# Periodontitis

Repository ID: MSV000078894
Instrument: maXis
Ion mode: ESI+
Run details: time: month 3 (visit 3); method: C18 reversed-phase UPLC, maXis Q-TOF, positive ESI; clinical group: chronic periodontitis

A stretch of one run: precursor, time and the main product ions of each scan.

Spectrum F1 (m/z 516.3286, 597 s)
148.043:58 202.123:106 203.127:52 212.179:64 221.165:67 239.235:86 240.240:75 248.127:93 257.244:44 261.107:79 344.184:104 345.180:72 400.254:57 404.211:47 406.227:43 453.344:58 456.304:60 473.329:58 516.329:999

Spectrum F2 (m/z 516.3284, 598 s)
139.860:50 175.113:55 202.091:46 202.124:217 203.126:49 212.898:60 220.137:48 230.117:98 248.128:167 249.124:76 257.249:82 261.115:60 266.137:59 295.190:88 304.147:55 344.184:132 363.188:51 392.890:55 404.208:48 456.327:145 457.302:61 516.330:999

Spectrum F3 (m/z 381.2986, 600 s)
112.028:176 121.039:40 131.001:121 149.015:49 223.053:65 245.157:83 295.194:90 297.229:31 313.202:99 314.208:58 323.226:54 324.226:39 331.216:149 341.238:84 342.240:55 359.245:35 360.250:33 363.235:35 378.293:120 378.790:201 379.293:124 381.297:999

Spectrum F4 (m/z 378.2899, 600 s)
103.022:33 112.028:235 113.029:40 121.034:30 131.002:85 149.018:28 167.019:23 223.049:104 223.112:18 245.159:122 247.159:18 295.191:40 301.316:18 313.209:63 323.225:96 331.216:96 341.235:184 342.242:50 349.219:19 359.247:77 360.243:58 378.290:999

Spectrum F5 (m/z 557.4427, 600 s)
112.028:277 131.003:42 223.049:171 245.159:474 323.225:84 341.234:50 359.251:78 378.290:999 378.791:529 379.288:219 379.794:59 380.290:59 415.268:102 557.443:250

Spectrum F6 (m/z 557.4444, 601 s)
112.027:288 223.050:162 245.159:249 323.229:40 341.240:48 359.251:59 378.290:999 378.791:556 379.290:165 415.275:76 557.441:282

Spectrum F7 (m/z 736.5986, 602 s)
245.158:43 378.289:142 378.791:47 381.299:999 382.301:171 557.443:73 557.944:53

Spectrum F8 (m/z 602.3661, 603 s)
221.182:77 228.141:59 269.152:55 312.756:83 321.210:569 321.253:76 322.213:98 323.226:103 339.219:999 340.228:318 341.216:80 343.210:81 357.228:433 358.228:150 370.204:53 381.293:80 412.999:76 452.501:91 482.341:53 542.335:80 599.401:59 602.361:433

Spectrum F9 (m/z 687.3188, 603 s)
115.109:71 223.050:125 227.146:96 320.181:67 327.228:999 328.234:167 329.237:46 364.778:52 378.286:212 399.202:87 481.272:48 485.143:80 485.192:50 592.800:74 601.108:67 628.351:73 629.382:53 670.102:66 685.433:337 687.314:378

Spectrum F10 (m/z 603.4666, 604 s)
228.140:61 246.150:52 283.258:47 291.303:80 302.169:72 321.209:483 322.215:100 339.222:999 339.324:52 340.222:202 341.235:64 357.229:298 358.245:56 362.200:58 381.297:119 491.270:52 539.140:48 542.343:62 603.464:301

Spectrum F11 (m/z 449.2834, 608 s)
381.298:999 382.302:369 383.300:86 403.277:105 406.691:65 446.293:51 447.266:81 447.334:55 449.279:46

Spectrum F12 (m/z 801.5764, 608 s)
131.004:53 323.227:442 324.232:124 325.233:54 341.237:999 342.241:165 359.248:620 360.252:131 377.255:51 381.293:54 385.267:47 397.260:174 398.268:63 415.272:134 416.272:61 443.267:855 444.273:246 445.279:60 461.275:64 755.569:407 756.575:200 801.577:343

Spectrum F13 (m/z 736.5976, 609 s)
378.291:189 378.792:97 381.300:999 382.302:228 557.444:102 557.946:74

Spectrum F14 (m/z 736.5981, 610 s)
378.291:222 378.792:85 381.301:999 382.303:306 557.446:143 557.946:97

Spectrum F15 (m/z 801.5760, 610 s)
323.226:605 324.230:111 341.236:922 342.239:200 343.241:93 359.248:745 360.250:213 377.254:63 381.301:86 397.263:171 415.274:233 433.277:52 443.268:999 444.272:286 445.270:52 449.290:50 461.279:153 681.534:78 755.568:485 756.574:205 799.577:59 801.579:509

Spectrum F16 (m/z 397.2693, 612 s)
112.029:49 131.003:41 149.011:46 223.050:103 245.162:77 323.227:83 341.236:184 342.245:70 359.245:164 377.254:41 378.290:999 378.792:675 379.288:148 379.798:41 380.293:74 387.294:78

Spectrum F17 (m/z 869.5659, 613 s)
198.990:123 199.992:66 378.967:65 381.301:311 382.296:108 391.213:89 409.227:69 427.232:60 449.162:76 460.814:76 465.250:999 466.251:195 483.253:71 506.856:80 511.255:381 512.262:159 513.250:76 653.430:65 777.564:108 778.561:97 823.557:100 824.550:77

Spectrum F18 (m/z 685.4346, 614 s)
109.102:66 114.023:67 129.985:89 165.128:62 186.126:69 311.115:91 323.251:49 324.248:49 327.223:51 329.256:65 341.243:52 369.258:51 378.276:77 378.785:49 381.298:114 467.734:71 475.248:67 505.881:106 535.987:72 557.424:53 613.212:74 685.435:999

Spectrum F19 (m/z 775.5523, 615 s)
158.964:85 172.118:132 302.892:99 360.755:79 370.856:83 378.258:81 397.259:79 397.758:89 413.278:114 415.286:81 415.349:86 416.314:999 417.193:67 417.313:281 419.336:74 423.346:89 530.383:68 576.420:97 576.922:157 674.407:81 771.472:90 775.557:242

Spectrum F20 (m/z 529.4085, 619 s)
106.082:78 277.090:85 323.240:100 341.237:60 359.245:66 402.207:53 406.191:57 428.829:72 430.201:88 445.804:57 505.807:78 529.405:999

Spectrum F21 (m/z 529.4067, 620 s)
106.880:76 145.127:73 231.162:78 428.785:56 469.900:73 479.271:73 488.774:99 502.231:74 529.408:999

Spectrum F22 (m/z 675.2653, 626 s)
341.240:59 359.253:108 381.291:60 399.293:92 407.139:636 408.146:187 409.141:79 492.840:130 594.745:55 672.472:92 675.266:999

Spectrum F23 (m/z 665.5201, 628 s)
312.289:434 496.270:390 522.471:514 523.500:456 524.506:999 525.500:816 617.701:441 618.878:478 661.965:323 662.406:551 663.405:279 663.475:786 665.519:456

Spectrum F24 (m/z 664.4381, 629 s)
214.260:32 221.147:37 301.243:32 312.291:38 326.306:47 381.291:23 415.182:24 422.012:37 495.266:43 522.489:59 523.482:22 524.499:124 525.500:98 551.321:57 577.923:34 598.789:37 621.468:33 661.499:27 662.423:46 662.482:66 664.436:999

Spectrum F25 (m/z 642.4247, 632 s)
367.308:61 385.354:63 437.213:85 473.098:96 595.204:52 609.445:84 639.927:49 640.418:67 640.482:68 642.420:999

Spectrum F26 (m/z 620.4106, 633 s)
266.776:55 288.920:47 298.919:44 361.229:40 549.349:51 553.036:67 617.444:70 618.432:76 618.497:77 620.411:999

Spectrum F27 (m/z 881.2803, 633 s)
116.053:57 128.144:41 172.116:363 286.032:61 288.036:67 471.105:999 472.106:226 473.102:679 474.111:217 475.101:96

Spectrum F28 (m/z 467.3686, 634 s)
116.051:428 172.117:999 173.115:178 285.019:214 403.160:166 419.846:238 422.815:210 424.836:242 444.911:226 467.369:820

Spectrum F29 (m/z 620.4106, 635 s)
158.966:35 230.927:21 237.114:30 271.268:30 336.267:32 350.880:18 552.349:20 558.738:18 571.315:26 580.871:28 585.365:28 617.461:27 617.917:21 618.432:32 618.485:20 618.613:21 620.408:999

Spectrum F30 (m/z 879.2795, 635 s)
116.054:48 172.115:275 286.033:93 288.027:46 471.105:999 472.105:249 473.105:706 474.105:153 475.103:158

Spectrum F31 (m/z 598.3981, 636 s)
115.094:58 158.964:52 226.948:74 268.947:57 341.268:42 382.827:39 454.797:58 595.498:121 596.487:40 598.394:999

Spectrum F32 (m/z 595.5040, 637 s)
125.137:438 157.009:438 530.795:300 547.257:353 562.395:453 593.395:330 595.500:999

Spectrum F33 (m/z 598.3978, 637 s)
115.085:41 144.073:21 207.111:20 300.877:13 324.252:31 341.280:16 367.765:23 382.834:17 452.836:20 463.312:16 552.204:16 595.374:24 595.512:13 596.514:39 598.397:999

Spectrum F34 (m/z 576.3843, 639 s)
311.154:34 329.241:21 342.878:24 345.852:31 392.849:22 432.855:23 528.777:20 533.230:27 573.438:42 574.301:30 574.446:39 576.385:999

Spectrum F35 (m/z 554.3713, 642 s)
129.982:37 157.084:38 240.924:32 270.276:35 402.837:26 466.854:23 551.451:38 551.642:29 552.352:23 554.369:999

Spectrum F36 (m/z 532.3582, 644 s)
329.246:51 337.260:79 383.977:76 406.242:79 465.212:50 530.375:122 532.360:999

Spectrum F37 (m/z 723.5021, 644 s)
211.024:73 243.235:63 279.269:66 338.307:64 365.262:49 365.300:76 367.319:999 367.373:50 368.321:208 369.330:83 381.297:498 382.306:129 546.285:72 685.426:447 685.561:66 686.433:146 686.961:51 705.481:71 719.457:96 720.462:80 721.498:77 723.496:135

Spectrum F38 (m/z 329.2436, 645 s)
187.221:97 240.277:49 267.264:54 268.264:101 285.274:45 286.280:159 286.331:47 287.286:45 303.303:42 304.292:73 327.394:54 329.242:999

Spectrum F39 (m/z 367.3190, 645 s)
172.117:50 192.990:59 285.284:67 300.882:115 313.252:47 322.296:48 322.773:55 329.239:112 331.270:95 331.772:100 341.231:53 342.242:63 359.246:82 365.129:47 367.319:999

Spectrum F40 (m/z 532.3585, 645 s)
320.168:55 329.240:114 399.247:42 421.225:52 465.227:46 466.226:64 529.414:40 529.916:45 530.387:34 530.437:66 532.356:999

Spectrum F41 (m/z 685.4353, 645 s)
121.042:65 323.228:52 329.241:488 330.245:146 341.240:66 353.267:86 359.251:61 381.297:138 403.282:42 416.296:68 465.222:62 532.360:50 532.858:58 533.366:71 540.530:60 607.503:66 625.498:61 681.548:82 682.402:44 683.442:84 685.439:999

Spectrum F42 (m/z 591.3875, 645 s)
307.262:43 341.240:41 366.155:53 367.136:74 376.314:45 455.190:44 478.278:74 479.262:43 527.187:52 545.422:37 554.884:53 588.427:137 588.555:49 589.370:48 589.434:69 589.567:55 591.388:999

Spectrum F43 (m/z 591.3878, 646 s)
104.105:42 159.052:62 184.070:35 289.179:51 307.255:41 308.259:39 308.904:41 322.869:42 329.249:81 366.152:48 367.134:53 461.239:37 464.506:53 478.272:39 479.265:200 480.271:60 551.321:53 554.869:53 567.027:52 589.386:84 589.450:57 591.387:999

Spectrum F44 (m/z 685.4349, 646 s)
240.921:49 323.223:49 329.242:226 341.222:46 381.284:120 404.280:77 532.345:97 532.874:65 533.351:49 543.356:82 607.483:100 683.453:165 685.434:999

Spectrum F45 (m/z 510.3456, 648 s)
221.156:39 239.130:40 327.883:23 371.133:34 489.398:23 507.316:25 507.369:45 507.715:27 508.230:23 508.265:48 508.342:26 510.346:999

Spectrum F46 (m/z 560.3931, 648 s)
133.064:123 151.076:264 160.991:110 179.071:423 181.123:169 197.081:397 208.130:198 276.122:77 279.092:85 391.207:106 397.400:112 398.882:81 424.906:83 448.265:212 500.376:94 503.322:262 504.339:140 558.366:108 560.388:999

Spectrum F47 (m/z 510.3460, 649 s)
199.135:34 313.273:44 329.255:42 373.216:42 507.132:27 508.343:38 510.345:999

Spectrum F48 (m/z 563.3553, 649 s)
104.110:52 133.067:49 151.074:125 158.970:59 179.071:90 180.066:49 181.121:63 197.081:131 198.083:48 226.953:47 239.090:140 292.928:70 294.933:92 336.139:97 391.212:75 413.324:74 452.242:54 532.366:102 558.812:63 560.392:377 561.395:451 563.355:999

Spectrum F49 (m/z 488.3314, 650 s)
129.985:51 222.901:49 240.921:111 322.274:73 341.239:96 342.235:68 354.905:47 357.295:72 359.234:84 376.886:100 444.890:57 455.391:108 473.892:93 485.320:55 485.377:49 488.331:999

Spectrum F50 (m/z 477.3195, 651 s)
130.999:19 153.053:113 154.058:15 164.075:16 171.067:17 253.069:40 254.075:19 312.875:18 341.231:22 365.191:70 366.190:31 366.864:12 417.298:35 433.325:15 439.138:13 474.339:13 475.111:47 475.293:14 477.319:999

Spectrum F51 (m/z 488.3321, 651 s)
129.988:41 173.019:44 240.914:54 244.894:29 286.275:32 330.894:32 331.764:45 359.251:63 359.299:44 443.301:44 444.878:35 446.897:42 464.904:44 485.373:63 488.333:999

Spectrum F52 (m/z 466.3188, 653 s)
172.114:58 245.978:76 265.975:49 399.196:64 466.318:999

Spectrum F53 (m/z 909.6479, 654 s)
259.174:46 303.218:71 329.273:66 367.254:67 795.737:79 909.652:999

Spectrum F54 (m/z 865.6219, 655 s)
218.923:86 365.192:79 414.255:63 477.325:189 478.342:93 707.680:94 861.494:56 865.619:999

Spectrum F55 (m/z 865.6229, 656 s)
281.120:34 365.186:19 473.098:22 477.317:138 477.381:27 478.324:26 479.321:24 591.738:20 724.522:19 737.510:19 865.620:999

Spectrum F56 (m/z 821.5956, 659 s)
326.294:48 413.263:33 429.237:85 430.246:69 552.535:80 553.544:108 588.710:50 686.544:35 771.026:47 776.572:53 821.595:999

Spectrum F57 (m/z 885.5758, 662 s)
301.135:42 413.267:397 414.268:179 495.299:999 496.302:379 497.308:53 885.576:72

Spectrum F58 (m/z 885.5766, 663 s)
226.952:40 301.138:75 362.918:72 413.266:508 414.265:117 495.299:999 496.301:300 497.307:105 885.578:73

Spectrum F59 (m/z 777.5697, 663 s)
172.071:51 279.151:47 301.141:81 330.754:50 391.282:920 392.283:119 413.266:820 414.267:192 601.479:47 720.454:43 777.565:999

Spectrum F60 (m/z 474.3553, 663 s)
172.115:197 173.120:69 249.058:54 305.135:59 351.253:55 357.269:109 369.250:59 387.280:71 409.329:999 410.333:98 414.267:170 426.292:81 431.301:112 471.102:132 472.116:164 472.338:83 474.355:440

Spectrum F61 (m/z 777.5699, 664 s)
301.140:121 391.282:919 392.284:146 413.266:999 414.269:209 777.568:160

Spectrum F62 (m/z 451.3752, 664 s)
189.015:106 301.140:146 381.294:67 391.281:88 392.291:45 413.265:999 414.269:240 449.202:54 449.332:87 451.375:216

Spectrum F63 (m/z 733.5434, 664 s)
226.952:43 338.338:38 391.284:71 392.282:95 393.293:56 413.262:43 465.224:24 731.486:25 731.573:23 733.541:999
